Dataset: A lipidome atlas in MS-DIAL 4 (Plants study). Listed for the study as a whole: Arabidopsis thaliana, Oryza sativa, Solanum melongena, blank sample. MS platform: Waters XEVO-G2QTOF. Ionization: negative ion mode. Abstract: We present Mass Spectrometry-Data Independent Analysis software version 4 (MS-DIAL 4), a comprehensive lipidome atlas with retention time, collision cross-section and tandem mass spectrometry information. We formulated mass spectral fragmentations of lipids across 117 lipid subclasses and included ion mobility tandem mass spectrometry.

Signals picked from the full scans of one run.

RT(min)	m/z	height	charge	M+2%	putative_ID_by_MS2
5.75	726.6258	6.3e4	1	15	Cer 42:1;O4, C42H83NO5 [M+HCOO]-
5.75	840.6029	1.9e4	1	27
5.75	743.6167	1.4e4	1	10
5.75	716.5968	1.1e4	1	44	C42H83NO5 [M+Cl]-
5.75	680.6191	6.8e3	1	-	C42H83NO5 [M-H]-
5.75	764.6517	4.4e3	-	-
5.75	765.6506	4.2e3	-	-
5.75	696.6152	2.1e3	1	-
5.75	794.6148	1.8e3	1	-
5.75	740.6423	1.6e3	-	-
5.75	795.6165	1.2e3	-	-
5.75	912.6707	9.9e2	-	-
5.75	858.4731	9.1e2	-	-
5.77	680.6248	4.3e3	-	-	C42H83NO5 [M-H]-
5.77	824.6199	2.8e3	-	-
5.77	778.5941	1.9e3	-	-
5.77	976.7337	1.5e3	1	-
5.77	860.4717	1.1e3	1	-
5.77	901.6689	8.2e2	-	-
5.80	884.6521	1.2e3	-	-
5.80	1051.7329	9.6e2	1	-
5.82	916.7080	8.2e3	1	18	C51H98NO12-
5.82	906.6815	3.2e3	1	46
5.82	813.6195	2.5e3	1	-
5.82	934.7022	1.1e3	1	-
5.82	1002.7479	8.8e2	-	-
5.82	1030.6824	2.4e3	1	-
5.84	981.7146	1.1e3	1	-
5.84	968.6676	9.8e2	-	-
5.84	100.9337	2.9e3	-	-
5.84	870.6496	2.3e3	-	-
5.84	933.6956	2.0e3	-	-
5.84	900.6728	1.2e3	-	-
5.84	1063.7058	1.2e3	1	-
5.84	695.4615	8.9e2	-	-
5.85	869.6519	2.5e3	-	-
5.85	1073.7338	3.3e3	1	29
5.85	888.6654	1.5e3	1	-
5.85	800.6179	9.0e2	1	35
5.85	888.6712	1.3e3	-	-
5.86	871.6405	1.5e3	-	-
5.86	854.6105	1.4e3	-	-
5.87	898.6789	8.2e2	-	-
5.87	1007.7275	1.5e3	1	24
5.87	180.8398	9.9e2	-	-
5.87	671.4668	8.4e2	-	-
5.88	881.6512	4.9e3	1	-
5.90	874.6445	1.5e3	1	-
5.90	742.6410	8.6e2	-	-
5.92	831.6355	7.3e3	1	17
5.92	728.6392	7.1e3	1	-
5.92	842.6162	2.5e3	-	-
5.92	745.6282	2.3e3	1	-
5.92	847.6207	2.2e3	1	67
5.93	857.6511	2.8e4	1	20
5.93	718.6082	2.1e3	1	-
5.93	901.7046	1.3e3	-	-
5.93	720.6161	1.1e3	-	-
5.97	710.6309	1.7e4	1	12	C43H84NO6-
5.97	898.6956	3.3e3	1	-
5.97	778.6653	1.3e3	-	-
5.97	748.6480	9.6e2	-	-
5.99	740.6402	1.2e4	1	15	C44H86NO7-
5.99	824.6108	4.3e3	1	-
5.99	730.6134	3.8e3	1	56
5.99	854.6172	3.7e3	1	32
5.99	727.6199	3.0e3	-	-
5.99	757.6310	3.0e3	1	-
5.99	700.6019	1.7e3	-	-
5.99	702.6029	1.3e3	-	-
5.99	694.6351	1.2e3	1	-
6.01	883.6657	1.3e4	1	25
6.01	1027.7444	1.7e3	1	33
6.01	873.6324	1.2e3	-	-
6.01	702.5941	1.0e3	-	-
6.04	826.6324	1.4e4	1	-	C47H89NO8P-
6.04	914.6848	3.6e3	1	20
6.05	644.5589	5.0e3	1	14
6.05	598.5581	2.2e3	1	-
6.05	587.5053	2.0e3	1	9
6.05	829.6381	8.5e2	-	-
6.06	845.6516	5.2e3	1	-
6.08	847.6306	1.9e3	1	-
6.08	1053.7569	1.3e3	1	-
6.09	857.6489	1.6e4	1	-
6.09	764.6102	3.6e3	1	18
6.09	983.7332	2.7e3	1	20
6.09	517.4612	8.5e2	-	-
6.12	912.7088	1.1e3	1	-
6.15	869.5566	8.8e3	1	26
6.18	713.6444	8.7e2	1	-
6.18	712.6442	1.9e3	1	24
6.18	871.6600	1.3e3	1	-
6.18	742.6555	1.0e3	1	-
6.18	957.7162	8.9e2	1	-
6.21	838.6283	8.1e2	1	-
6.22	849.6367	2.3e3	1	49
6.23	859.6675	3.5e4	1	20
6.23	1003.7464	2.0e3	1	27
6.23	792.6844	1.3e3	-	-
6.25	754.6586	2.1e4	1	15	C45H88NO7-
6.25	744.6283	5.7e3	1	40
6.25	771.6488	5.3e3	1	17
6.25	724.6453	2.8e3	1	-
6.25	708.6508	1.9e3	1	-
6.25	806.6219	1.3e3	-	-
6.25	793.6778	1.3e3	-	-
6.25	794.6737	1.1e3	-	-
6.25	873.6802	1.0e3	1	-
6.25	822.6398	8.4e2	1	-
6.26	868.6358	5.7e3	1	27
6.26	876.6615	1.2e3	1	17
6.27	587.5047	1.2e3	1	-
6.29	1029.7615	5.9e3	1	21
6.30	840.6481	2.5e3	-	-
6.30	911.6821	1.7e3	1	22
6.30	928.6999	9.9e2	1	-
6.32	959.7325	1.5e3	-	-
6.32	841.6522	1.3e3	-	-
6.32	1101.7717	1.0e3	-	-
6.34	178.8433	1.7e3	-	-
6.34	869.5565	8.5e2	-	-
6.35	828.6463	1.0e3	-	-
6.36	1055.7776	1.3e3	1	-
6.36	916.7019	1.7e3	1	-
6.39	176.8444	1.1e3	-	-
6.39	902.6719	9.6e2	1	-
6.40	885.6843	8.9e3	1	23
6.40	591.5374	4.2e3	-	-
6.40	877.6581	9.5e2	-	-
6.42	756.6710	3.0e3	1	-
6.42	875.6609	1.7e3	-	-
6.42	870.6475	1.4e3	-	-
6.42	773.6647	8.2e2	1	-
6.43	592.5411	1.8e3	-	-
6.43	746.6479	1.2e3	1	47
6.44	758.6486	1.3e3	-	-
6.48	730.6363	8.4e2	1	-
6.49	1005.7615	1.1e4	1	22
6.49	738.6643	6.0e3	1	17
6.49	853.6413	1.5e3	-	-
6.49	882.6494	9.4e2	1	-
6.50	852.6400	2.2e3	1	-
6.50	768.6712	2.0e3	1	-
6.50	755.6499	1.9e3	-	-
6.50	1011.7637	1.4e3	-	-
6.50	769.6718	1.2e3	-	-
6.50	180.8396	9.7e2	-	-
6.50	785.6625	9.3e2	1	-
6.51	728.6355	1.7e3	1	-
6.53	854.6643	4.3e3	1	21
6.53	873.6790	2.0e3	-	-
6.54	669.4518	8.0e2	-	-
6.54	942.7187	1.4e3	1	-
6.54	873.6884	1.9e3	1	-
6.54	875.6724	1.1e3	-	-
6.55	1031.7780	3.5e3	1	-
6.56	672.5962	5.0e3	1	12
6.56	176.8429	1.0e3	-	-
6.56	626.5912	1.9e3	1	13
6.57	885.6824	6.3e3	1	-
6.58	1033.7839	1.1e3	-	-
6.59	1443.9331	1.4e3	-	-
6.62	1444.9413	1.1e3	1	-
6.63	705.4782	1.7e3	1	-
6.63	608.4918	1.6e3	1	-
6.63	671.4660	1.3e3	-	-
6.64	545.4953	2.6e4	1	10	C36H65O3-
6.66	1057.7941	1.4e3	-	-
6.67	1059.7894	9.6e2	1	-
6.67	740.6771	9.5e2	1	-
6.69	868.6784	1.5e3	-	-
6.70	905.6898	9.5e2	1	-
6.71	887.6993	1.4e4	1	26
6.71	877.6719	2.2e3	1	59
6.71	1058.8015	1.0e3	-	-
6.73	782.6853	2.0e3	1	-
6.73	904.6897	1.0e3	-	-
6.73	752.6796	9.6e2	1	-
6.76	176.8437	1.5e3	-	-
6.76	1443.9530	8.6e2	-	-
6.76	913.7160	1.2e3	-	-
6.76	695.4672	1.0e3	-	-
6.77	1007.7777	2.9e3	1	26
6.78	869.6850	9.8e2	-	-
6.83	1445.9518	3.0e3	-	-
6.84	1446.9522	1.8e3	-	-
6.88	1033.7933	4.4e3	1	43
6.89	559.5111	1.2e4	1	11
6.89	913.7168	2.5e3	1	-
6.89	719.4917	1.4e3	1	-
6.90	622.5095	8.5e2	-	-
6.92	479.4843	1.7e3	1	-
6.94	1061.7899	1.9e3	1	-
6.95	100.9334	3.1e3	-	-
6.97	862.6201	6.5e3	1	27
6.98	883.6985	1.7e3	-	-
7.00	158.9755	3.2e3	-	-
7.00	1060.8179	8.9e2	-	-
7.02	882.6955	3.3e3	-	-
7.03	913.7106	2.1e3	1	-
7.06	913.7203	1.5e3	-	-
7.07	1448.9668	1.1e3	1	-
7.10	1447.9636	1.5e3	-	-
7.12	609.5084	2.0e3	1	52
7.12	658.5564	1.4e3	-	-
7.12	180.8404	9.0e2	-	-
7.13	733.5100	5.8e3	1	21
7.13	636.5212	5.0e3	1	12
7.13	659.5517	8.2e2	-	-
7.14	573.5270	9.9e4	1	10
7.14	1148.0611	2.4e3	1	32
7.14	1038.7929	2.3e3	-	-
7.14	609.5030	2.1e3	1	51
7.15	636.5243	5.0e3	1	12
7.16	657.5579	2.3e3	-	-
7.16	915.7314	4.3e3	1	17
7.17	671.4712	1.2e3	-	-
7.17	896.7121	1.2e3	1	23
7.18	905.6988	8.5e2	1	50
7.21	1064.8141	8.4e2	1	-
7.27	695.4655	1.1e3	-	-
7.27	1063.8086	9.5e2	-	-
7.27	1061.8250	1.7e3	1	-
7.28	561.5233	9.8e2	-	-
7.29	937.5360	1.1e3	1	46
7.31	587.5434	8.5e3	1	10
7.32	561.5298	1.1e3	-	-
7.34	941.7499	2.6e3	1	21
7.37	747.5266	1.1e3	-	-
7.39	575.5381	8.4e2	-	-
7.41	180.8415	8.5e2	-	-
7.42	1039.8091	9.7e2	1	-
7.43	508.5201	9.1e2	-	-
7.45	507.5163	2.2e3	-	-
7.45	910.7383	9.1e2	-	-
7.45	180.8382	8.5e2	-	-
7.46	937.5404	2.2e3	-	-
7.46	951.5227	1.1e3	-	-
7.46	575.5466	8.0e2	-	-
7.46	671.4695	1.1e3	-	-
7.50	941.7507	1.8e3	-	-
7.50	180.8382	8.9e2	-	-
7.51	942.7537	1.2e3	-	-
7.52	1066.8231	1.4e3	-	-
7.53	575.5421	9.0e2	-	-
7.55	1065.8242	1.7e3	-	-
7.60	178.8405	1.8e3	-	-
7.60	601.5590	1.4e4	1	12	C40H73O3-
7.60	521.5330	1.1e3	1	-
7.61	943.7632	3.5e3	1	-
7.61	933.7361	9.5e2	1	52
7.62	943.7672	3.3e3	1	-
7.67	1089.8598	9.4e2	1	-
7.71	937.5401	1.9e3	1	-
7.76	615.5744	1.3e3	-	-
7.76	180.8388	1.0e3	-	-
7.77	573.5241	1.1e3	-	-
7.79	573.5293	8.9e2	-	-
7.79	970.7837	1.5e3	-	-
7.81	969.7813	2.6e3	-	-
7.81	176.8433	1.5e3	-	-
7.84	671.4673	1.2e3	-	-
7.89	951.5105	9.1e2	-	-
7.91	695.4676	1.1e3	-	-
7.92	749.6219	4.4e3	1	7
7.92	937.5372	2.3e3	-	-
7.92	938.5395	2.2e3	1	17
7.92	952.5161	1.2e3	1	-
7.92	951.5246	1.0e3	1	66
7.94	747.6124	8.5e2	-	-
7.95	748.6187	8.0e3	-	-
8.02	695.4701	1.2e3	1	-
8.03	671.4662	1.2e3	-	-
8.03	937.5330	1.0e3	-	-
8.05	971.7946	2.4e3	-	-
8.07	972.7996	1.9e3	1	10
8.07	961.7665	8.6e2	-	-
8.10	937.5377	1.8e3	-	-
8.12	180.8415	9.0e2	-	-
8.15	180.8394	1.2e3	-	-
8.20	937.5348	2.6e3	1	-
8.20	951.5139	1.1e3	-	-
8.22	939.5416	1.2e3	-	-
8.27	937.5409	1.7e3	-	-
8.27	952.5207	8.6e2	-	-
8.36	671.4743	9.3e2	-	-
8.46	937.5308	1.4e3	-	-
8.50	671.4667	1.2e3	-	-
8.51	937.5327	1.4e3	1	-
8.64	937.5424	1.1e3	1	61
8.71	671.4643	9.0e2	-	-
8.74	671.4715	8.4e2	-	-
8.75	937.5393	1.1e3	-	-
8.78	671.4661	9.2e2	-	-
8.78	695.4677	8.8e2	-	-
8.82	671.4584	9.0e2	-	-
8.86	937.5390	1.2e3	1	-
8.87	671.4726	9.6e2	-	-
9.09	159.9747	8.8e2	-	-
9.15	671.4724	8.2e2	1	-
9.35	176.8438	1.8e3	-	-
9.38	671.4656	1.2e3	-	-
9.41	937.5393	1.1e3	-	-
9.60	937.5277	8.3e2	-	-
9.65	695.4706	9.4e2	-	-
9.67	938.5448	8.1e2	1	-
9.84	671.4697	9.6e2	-	-
9.87	671.4603	8.6e2	-	-
10.00	937.5388	1.2e3	-	-
10.04	180.8404	1.3e3	-	-
10.06	671.4672	1.9e3	1	-
10.06	176.8418	1.4e3	-	-
10.07	695.4677	1.2e3	1	-
10.08	937.5417	1.0e3	1	56
10.09	937.5292	9.9e2	1	-
10.18	176.8457	1.2e3	-	-
10.22	938.5396	1.0e3	1	-
10.25	109.0405	2.3e3	-	-
10.29	695.4672	1.1e3	-	-
10.30	671.4664	1.1e3	-	-
10.35	937.5366	1.4e3	1	45
10.51	124.0503	8.8e2	-	-
10.54	937.5369	1.9e3	1	31
10.66	937.5330	1.9e3	-	-
10.67	939.5358	9.8e2	-	-
10.68	180.8400	1.5e3	-	-
10.71	938.5423	1.7e3	-	-
10.71	951.5179	9.6e2	-	-
10.78	671.4688	9.2e2	-	-
10.83	180.8404	1.2e3	-	-
11.17	180.8407	1.3e3	-	-
11.18	671.4684	8.4e2	-	-
11.49	695.4661	8.2e2	-	-
11.72	180.8404	1.1e3	-	-
11.79	671.4675	8.6e2	-	-
11.90	671.4621	9.0e2	-	-
11.97	671.4642	9.4e2	1	-
12.05	695.4690	8.2e2	-	-
12.08	937.5384	1.2e3	1	-
12.25	671.4648	8.1e2	-	-
12.53	671.4687	8.2e2	-	-
12.88	671.4679	9.3e2	1	-
12.92	174.9544	8.3e2	-	-
13.06	174.9558	1.3e3	-	-
13.09	219.8454	8.1e2	-	-
13.11	176.8432	2.6e3	-	-
13.12	180.8398	1.6e3	-	-
13.22	180.8403	1.5e3	-	-
13.42	180.8404	1.4e3	-	-
13.55	256.9562	9.7e2	-	-
13.61	219.8444	8.0e2	-	-
13.67	206.9720	1.0e3	-	-
13.83	221.8448	8.0e2	-	-
13.84	219.8473	9.2e2	-	-
14.01	206.9708	8.4e2	-	-
14.18	206.9714	8.4e2	-	-
